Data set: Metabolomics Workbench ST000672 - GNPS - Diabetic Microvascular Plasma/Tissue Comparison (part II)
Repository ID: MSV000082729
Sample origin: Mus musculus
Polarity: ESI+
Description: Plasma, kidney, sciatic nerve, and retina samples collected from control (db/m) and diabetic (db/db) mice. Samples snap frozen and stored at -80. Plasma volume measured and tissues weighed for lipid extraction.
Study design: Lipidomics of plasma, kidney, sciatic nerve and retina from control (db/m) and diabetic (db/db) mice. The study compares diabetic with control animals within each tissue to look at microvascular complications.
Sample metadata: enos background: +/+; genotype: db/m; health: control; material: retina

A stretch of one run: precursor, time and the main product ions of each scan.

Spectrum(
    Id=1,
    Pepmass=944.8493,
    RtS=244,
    data=[
    (59.0628, 935),
    (767.2980, 671),
    (885.3627, 9999),
    (886.3690, 7428),
    (887.3746, 1500),
    (888.3681, 981),
    (902.3885, 1587),
    (903.4090, 1407),
    (904.4197, 583),
    (904.8347, 1730),
    (905.3421, 595),
    (905.8448, 570),
    (906.3569, 2217),
    (944.8458, 2542)
]
)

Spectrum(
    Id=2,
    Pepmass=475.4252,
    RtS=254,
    data=[
    (123.1182, 299),
    (251.0460, 110),
    (295.2025, 283),
    (307.1138, 89),
    (336.2949, 460),
    (355.2464, 140),
    (363.1740, 610),
    (374.3484, 207),
    (397.3456, 222),
    (402.3383, 1601),
    (415.2687, 213),
    (415.2798, 180),
    (419.2347, 931),
    (475.4259, 9999)
]
)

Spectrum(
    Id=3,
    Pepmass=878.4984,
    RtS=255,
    data=[
    (693.4871, 7890),
    (878.4926, 9999)
]
)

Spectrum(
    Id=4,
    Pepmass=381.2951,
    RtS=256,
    data=[
    (88.1135, 608),
    (102.1285, 511),
    (172.9428, 1047),
    (195.1239, 421),
    (214.9893, 675),
    (238.1192, 245),
    (258.9793, 311),
    (260.9576, 1488),
    (279.9398, 257),
    (280.1136, 304),
    (321.1383, 285),
    (363.3345, 260),
    (364.3038, 391),
    (381.2986, 9999)
]
)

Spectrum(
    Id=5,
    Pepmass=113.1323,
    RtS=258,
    data=[
    (71.9551, 9999)
]
)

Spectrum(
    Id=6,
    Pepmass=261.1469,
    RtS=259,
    data=[
    (54.9866, 1504),
    (83.0508, 591),
    (98.9759, 9999),
    (99.9791, 2328),
    (99.9948, 487),
    (140.0038, 2343),
    (141.0093, 1541),
    (158.9943, 2146),
    (159.0343, 3125),
    (159.9990, 2358),
    (160.0361, 1948),
    (173.1357, 1067),
    (201.0624, 690),
    (220.0605, 1202)
]
)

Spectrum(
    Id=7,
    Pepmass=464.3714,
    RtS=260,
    data=[
    (59.0625, 303),
    (74.0980, 6137),
    (84.0817, 271),
    (88.1177, 787),
    (149.0258, 451),
    (171.1414, 497),
    (423.3200, 304),
    (431.0884, 307),
    (464.3714, 9999)
]
)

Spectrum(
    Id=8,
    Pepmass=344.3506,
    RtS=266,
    data=[
    (88.1122, 381),
    (98.9849, 941),
    (153.0689, 273),
    (174.9920, 853),
    (215.0234, 417),
    (250.9987, 918),
    (327.0089, 2130),
    (327.0774, 6728),
    (327.2031, 607),
    (344.3487, 9999)
]
)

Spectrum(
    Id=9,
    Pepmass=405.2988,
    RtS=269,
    data=[
    (59.0606, 1334),
    (71.0879, 1255),
    (113.1346, 774),
    (123.1205, 1118),
    (149.0239, 9999),
    (275.1571, 557),
    (293.1837, 767),
    (322.2015, 1005),
    (322.2167, 402),
    (368.8007, 645),
    (370.3093, 646)
]
)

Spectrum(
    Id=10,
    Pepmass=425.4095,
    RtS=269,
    data=[
    (88.0776, 659),
    (88.1134, 9999),
    (408.3419, 415)
]
)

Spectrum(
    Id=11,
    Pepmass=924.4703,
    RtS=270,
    data=[
    (509.2073, 437),
    (596.2370, 468),
    (647.5056, 1288),
    (695.4933, 370),
    (717.4746, 143),
    (815.4730, 152),
    (837.4489, 2251),
    (866.5657, 196),
    (866.6613, 157),
    (902.4880, 381),
    (902.5108, 120),
    (907.5045, 121),
    (907.5268, 100),
    (924.4750, 9999)
]
)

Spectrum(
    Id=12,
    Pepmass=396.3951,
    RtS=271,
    data=[
    (59.0633, 9999),
    (338.3445, 1423),
    (396.3942, 7763)
]
)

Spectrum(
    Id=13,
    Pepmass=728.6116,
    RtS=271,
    data=[
    (149.0229, 3408),
    (167.0335, 1122),
    (261.1491, 417),
    (279.1572, 1041),
    (391.2847, 9999)
]
)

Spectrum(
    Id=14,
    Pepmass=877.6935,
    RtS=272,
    data=[
    (59.0657, 590),
    (184.0725, 3410),
    (262.0460, 1793),
    (313.2780, 1809),
    (598.4844, 3127),
    (598.5047, 1876),
    (599.5065, 7304),
    (600.4887, 4073),
    (695.5016, 674),
    (860.5240, 9999),
    (860.6361, 2250)
]
)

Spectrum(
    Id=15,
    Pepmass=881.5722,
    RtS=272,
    data=[
    (695.5028, 2634),
    (696.5047, 9999)
]
)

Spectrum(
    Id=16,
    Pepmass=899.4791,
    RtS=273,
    data=[
    (184.0744, 291),
    (503.1844, 3967),
    (695.5002, 6699),
    (696.5086, 1214),
    (831.4272, 1783),
    (841.5576, 397),
    (880.5109, 1319),
    (899.4828, 9999)
]
)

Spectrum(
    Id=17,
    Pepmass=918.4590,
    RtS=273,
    data=[
    (223.9712, 215),
    (503.1871, 3720),
    (733.4594, 240),
    (831.4200, 1728),
    (918.4618, 9999)
]
)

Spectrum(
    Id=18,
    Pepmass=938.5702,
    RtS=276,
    data=[
    (59.0637, 120),
    (184.0729, 75),
    (548.4863, 83),
    (610.1851, 81),
    (695.5046, 1584),
    (696.4846, 67),
    (696.5123, 113),
    (697.5081, 150),
    (837.4344, 113),
    (878.4834, 97),
    (880.5130, 1449),
    (920.5887, 84),
    (935.4524, 116),
    (938.5650, 9999)
]
)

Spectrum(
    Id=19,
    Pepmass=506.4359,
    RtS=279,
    data=[
    (88.1135, 9999),
    (123.1180, 669),
    (124.1197, 452),
    (367.3436, 1002),
    (432.3833, 954),
    (433.3878, 4946)
]
)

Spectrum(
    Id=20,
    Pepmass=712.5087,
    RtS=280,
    data=[
    (59.0596, 181),
    (88.1140, 1600),
    (184.0738, 160),
    (712.5028, 9999)
]
)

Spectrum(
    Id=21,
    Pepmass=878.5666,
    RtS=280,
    data=[
    (184.0737, 1111),
    (207.9961, 752),
    (599.4957, 200),
    (600.4865, 347),
    (601.5032, 301),
    (671.5078, 277),
    (693.4846, 3504),
    (694.4230, 149),
    (695.4954, 490),
    (791.4474, 168),
    (791.4761, 275),
    (875.7223, 289),
    (878.5610, 9999)
]
)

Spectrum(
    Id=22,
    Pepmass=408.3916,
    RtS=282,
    data=[
    (149.0233, 9999),
    (167.0339, 1373),
    (279.1593, 945),
    (391.2850, 5288)
]
)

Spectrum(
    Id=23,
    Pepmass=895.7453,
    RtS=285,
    data=[
    (504.4573, 525),
    (505.4720, 9999),
    (695.5066, 626),
    (696.5086, 1123),
    (895.7439, 427)
]
)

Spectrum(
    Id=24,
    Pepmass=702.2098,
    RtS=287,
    data=[
    (184.0760, 867),
    (223.0621, 735),
    (223.0739, 498),
    (267.0012, 1517),
    (281.0496, 2036),
    (297.0866, 958),
    (341.0219, 2425),
    (355.0710, 4785),
    (371.1039, 5024),
    (429.0896, 2900),
    (445.1218, 2243),
    (519.1427, 1139),
    (667.1756, 718),
    (702.2086, 9999)
]
)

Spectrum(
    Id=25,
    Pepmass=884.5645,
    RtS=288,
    data=[
    (697.5161, 1029),
    (698.5189, 1841),
    (699.5233, 9999)
]
)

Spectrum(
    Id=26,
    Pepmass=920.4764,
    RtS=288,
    data=[
    (503.1844, 464),
    (504.1978, 278),
    (505.2004, 6161),
    (833.4449, 2411),
    (920.4745, 9999)
]
)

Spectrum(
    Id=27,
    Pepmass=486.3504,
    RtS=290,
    data=[
    (88.1131, 3825),
    (100.1130, 160),
    (165.0986, 205),
    (213.1062, 233),
    (399.2390, 319),
    (426.3332, 1057),
    (469.1922, 173),
    (486.3489, 9999)
]
)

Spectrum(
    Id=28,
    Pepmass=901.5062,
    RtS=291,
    data=[
    (623.5026, 1966),
    (624.5061, 9999),
    (697.5163, 439),
    (884.5387, 1980),
    (901.5127, 950)
]
)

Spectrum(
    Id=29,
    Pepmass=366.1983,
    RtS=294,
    data=[
    (88.1131, 3403),
    (196.1038, 460),
    (201.0486, 1610),
    (223.1015, 532),
    (279.0959, 9999),
    (282.1753, 598),
    (284.3043, 832),
    (314.9305, 535),
    (349.2917, 615),
    (366.1960, 2607)
]
)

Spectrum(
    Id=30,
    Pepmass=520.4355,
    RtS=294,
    data=[
    (88.1118, 2915),
    (100.1086, 774),
    (102.1297, 8979),
    (281.0582, 767),
    (355.0579, 796),
    (371.1041, 542),
    (414.2761, 931),
    (447.3994, 744),
    (503.3054, 474),
    (520.4373, 9999)
]
)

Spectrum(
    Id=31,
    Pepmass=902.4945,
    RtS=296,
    data=[
    (207.9981, 334),
    (623.5120, 606),
    (624.5084, 1036),
    (625.5117, 3274),
    (695.5009, 300),
    (717.4883, 1084),
    (767.2994, 141),
    (807.3136, 164),
    (815.4635, 371),
    (885.3691, 2602),
    (885.5401, 908),
    (902.4943, 9999)
]
)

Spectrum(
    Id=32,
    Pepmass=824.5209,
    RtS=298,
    data=[
    (184.0740, 706),
    (665.5050, 431),
    (695.4994, 9999),
    (806.5392, 655),
    (806.5679, 726),
    (807.4874, 1403),
    (807.5341, 445)
]
)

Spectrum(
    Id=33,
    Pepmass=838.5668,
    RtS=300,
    data=[
    (184.0708, 901),
    (262.0498, 534),
    (339.2921, 1483),
    (385.2729, 862),
    (649.5246, 586),
    (653.5367, 1077),
    (653.5601, 535),
    (695.5031, 551),
    (723.5490, 337),
    (820.5724, 419),
    (821.5063, 420),
    (821.5301, 831),
    (821.5795, 300),
    (838.5546, 9999)
]
)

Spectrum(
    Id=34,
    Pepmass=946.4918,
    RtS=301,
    data=[
    (503.1917, 256),
    (531.2179, 4213),
    (859.4587, 1737),
    (901.3469, 175),
    (946.4941, 9999)
]
)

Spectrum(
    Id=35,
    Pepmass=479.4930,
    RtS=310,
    data=[
    (88.1134, 9999),
    (89.1166, 2300),
    (479.4937, 6298)
]
)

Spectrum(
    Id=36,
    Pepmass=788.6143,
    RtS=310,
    data=[
    (184.0727, 1545),
    (313.2772, 881),
    (599.5025, 9203),
    (603.5297, 755),
    (771.5139, 1294),
    (788.6158, 9999)
]
)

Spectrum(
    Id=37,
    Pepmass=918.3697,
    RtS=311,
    data=[
    (503.1893, 4368),
    (571.1835, 1390),
    (571.2206, 758),
    (783.2475, 807),
    (831.4260, 1830),
    (858.4702, 761),
    (859.4878, 705),
    (901.3469, 9999),
    (901.3924, 1053),
    (901.4262, 837),
    (918.3589, 757)
]
)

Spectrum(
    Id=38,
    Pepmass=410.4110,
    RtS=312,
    data=[
    (59.0656, 2712),
    (88.1130, 1385),
    (149.0241, 7026),
    (150.0265, 6635),
    (151.0280, 2264),
    (167.0360, 995),
    (168.0377, 832),
    (169.0418, 834),
    (239.1479, 992),
    (279.1714, 857),
    (375.3658, 995),
    (393.2921, 9999),
    (393.3751, 1909),
    (410.4085, 6948)
]
)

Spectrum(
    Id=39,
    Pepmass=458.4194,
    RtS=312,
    data=[
    (88.1137, 178),
    (98.0993, 104),
    (138.1244, 63),
    (156.1371, 217),
    (174.1483, 1162),
    (325.3129, 1170),
    (398.2949, 169),
    (398.3140, 222),
    (423.3784, 82),
    (440.4186, 56),
    (441.4056, 314),
    (458.4196, 9999)
]
)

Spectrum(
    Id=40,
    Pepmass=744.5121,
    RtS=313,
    data=[
    (146.9767, 88),
    (184.0731, 221),
    (353.3600, 68),
    (377.2675, 493),
    (517.4685, 574),
    (561.4477, 901),
    (603.4611, 89),
    (629.5415, 273),
    (685.4345, 1643),
    (685.4736, 95),
    (744.5125, 9999)
]
)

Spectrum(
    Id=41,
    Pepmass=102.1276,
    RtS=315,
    data=[
    (58.0682, 255),
    (60.0480, 5400),
    (60.0848, 3523),
    (102.1296, 9999)
]
)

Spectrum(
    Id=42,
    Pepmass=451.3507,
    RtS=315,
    data=[
    (59.0625, 1964),
    (61.0877, 357),
    (84.0844, 586),
    (102.1315, 1199),
    (352.3617, 8368),
    (368.2160, 525),
    (434.3356, 1141),
    (451.3498, 9999)
]
)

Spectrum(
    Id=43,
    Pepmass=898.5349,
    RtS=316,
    data=[
    (670.4915, 80),
    (693.4760, 80),
    (693.5070, 85),
    (699.5530, 82),
    (715.4697, 1542),
    (723.5203, 87),
    (723.5485, 87),
    (811.5302, 70),
    (839.4576, 1252),
    (898.5372, 9999)
]
)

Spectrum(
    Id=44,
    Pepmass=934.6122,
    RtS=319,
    data=[
    (184.0739, 650),
    (207.9970, 756),
    (527.2946, 463),
    (727.5560, 568),
    (731.4121, 494),
    (748.5331, 509),
    (749.4160, 606),
    (749.5362, 2063),
    (805.4861, 472),
    (847.4952, 433),
    (847.5216, 522),
    (876.5496, 9999)
]
)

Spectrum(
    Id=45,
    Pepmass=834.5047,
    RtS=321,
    data=[
    (649.5205, 2988),
    (693.4872, 6655),
    (834.5112, 9999)
]
)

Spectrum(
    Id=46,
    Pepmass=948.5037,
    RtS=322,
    data=[
    (533.2329, 5781),
    (861.4767, 1908),
    (948.5033, 9999)
]
)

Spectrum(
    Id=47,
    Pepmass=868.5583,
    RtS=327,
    data=[
    (184.0744, 518),
    (517.4736, 2239),
    (519.4857, 2820),
    (669.4750, 4289),
    (781.5310, 760),
    (783.5781, 544),
    (808.4628, 663),
    (809.4371, 1179),
    (809.4586, 1216),
    (810.5056, 4167),
    (810.5526, 553),
    (810.6087, 2138),
    (851.5738, 453),
    (868.5568, 9999)
]
)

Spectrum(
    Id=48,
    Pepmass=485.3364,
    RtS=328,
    data=[
    (59.0612, 1576),
    (88.1203, 106),
    (95.0881, 221),
    (173.0778, 149),
    (425.0339, 117),
    (467.4763, 123),
    (485.3411, 9999)
]
)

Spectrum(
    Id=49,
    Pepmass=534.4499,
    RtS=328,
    data=[
    (88.0784, 668),
    (88.1133, 9873),
    (461.4089, 1236),
    (534.4507, 9999)
]
)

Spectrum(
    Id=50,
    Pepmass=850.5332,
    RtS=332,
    data=[
    (184.0732, 637),
    (665.5322, 347),
    (667.4654, 1204),
    (695.5056, 333),
    (763.4335, 325),
    (791.4308, 324),
    (791.4705, 1031),
    (800.4931, 612),
    (800.5243, 1478),
    (832.5729, 576),
    (832.5966, 506),
    (841.4753, 390),
    (847.8087, 392),
    (850.5402, 9999)
]
)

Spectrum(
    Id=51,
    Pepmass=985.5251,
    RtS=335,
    data=[
    (510.2236, 203),
    (590.3317, 273),
    (701.5610, 238),
    (717.4846, 985),
    (841.4711, 969),
    (844.4812, 436),
    (854.5845, 197),
    (900.5479, 3816),
    (901.5327, 270),
    (903.5375, 406),
    (903.5659, 632),
    (925.4971, 1095),
    (941.5203, 414),
    (985.5328, 9999)
]
)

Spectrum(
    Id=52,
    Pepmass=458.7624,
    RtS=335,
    data=[
    (367.1939, 9999),
    (458.7593, 1606)
]
)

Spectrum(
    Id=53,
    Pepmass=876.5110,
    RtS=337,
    data=[
    (184.0723, 7133),
    (503.1842, 9999),
    (504.1838, 2905),
    (546.2297, 2141),
    (550.3268, 3505),
    (599.4929, 3298),
    (693.4709, 1663),
    (693.4867, 3265),
    (695.4985, 6723),
    (817.4716, 3699),
    (831.4083, 1554),
    (855.5720, 1577),
    (856.5623, 2208),
    (874.4703, 4302)
]
)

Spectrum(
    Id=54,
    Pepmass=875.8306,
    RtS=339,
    data=[
    (184.0742, 5671),
    (185.0797, 869),
    (503.1802, 2567),
    (504.1890, 2151),
    (547.2489, 872),
    (689.6531, 734),
    (690.5566, 944),
    (690.6410, 3568),
    (788.4590, 4147),
    (832.4383, 1805),
    (854.5295, 1245),
    (854.5641, 9063),
    (855.5728, 9999),
    (856.5748, 2687)
]
)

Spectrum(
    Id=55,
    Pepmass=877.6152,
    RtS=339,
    data=[
    (184.0731, 9999),
    (367.1921, 1724),
    (503.1833, 7641),
    (504.1866, 5303),
    (550.3285, 2521),
    (551.3341, 1432),
    (694.4854, 2088),
    (695.4997, 2592),
    (696.5045, 3139),
    (697.5197, 1751),
    (788.4581, 1562),
    (818.4756, 2005),
    (875.4929, 1398),
    (875.7561, 1511)
]
)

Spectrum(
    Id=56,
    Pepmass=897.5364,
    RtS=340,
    data=[
    (184.0756, 336),
    (550.3248, 1698),
    (695.5012, 431),
    (697.5059, 441),
    (698.5062, 508),
    (733.4185, 370),
    (838.5280, 1061),
    (839.5287, 609),
    (839.5635, 234),
    (878.5669, 612),
    (879.5606, 421),
    (880.5732, 640),
    (881.5692, 347),
    (897.5469, 9999)
]
)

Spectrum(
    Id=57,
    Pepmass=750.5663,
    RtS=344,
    data=[
    (184.0728, 1682),
    (577.5172, 643),
    (578.5213, 6874),
    (609.4848, 563),
    (750.5615, 9999)
]
)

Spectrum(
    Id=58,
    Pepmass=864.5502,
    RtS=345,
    data=[
    (522.5113, 238),
    (651.5336, 1614),
    (652.5369, 257),
    (679.5536, 965),
    (695.5001, 4348),
    (723.5228, 433),
    (806.5603, 1035),
    (846.6187, 614),
    (847.5673, 606),
    (864.5602, 9999)
]
)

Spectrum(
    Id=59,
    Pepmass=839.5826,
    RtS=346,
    data=[
    (652.5365, 2837),
    (653.5400, 2642),
    (654.5436, 8973),
    (696.5054, 1073),
    (697.5104, 1511),
    (698.5157, 9999)
]
)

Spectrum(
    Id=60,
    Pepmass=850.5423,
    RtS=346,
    data=[
    (184.0730, 301),
    (651.5330, 4069),
    (695.5021, 3711),
    (763.4562, 326),
    (850.5524, 9999)
]
)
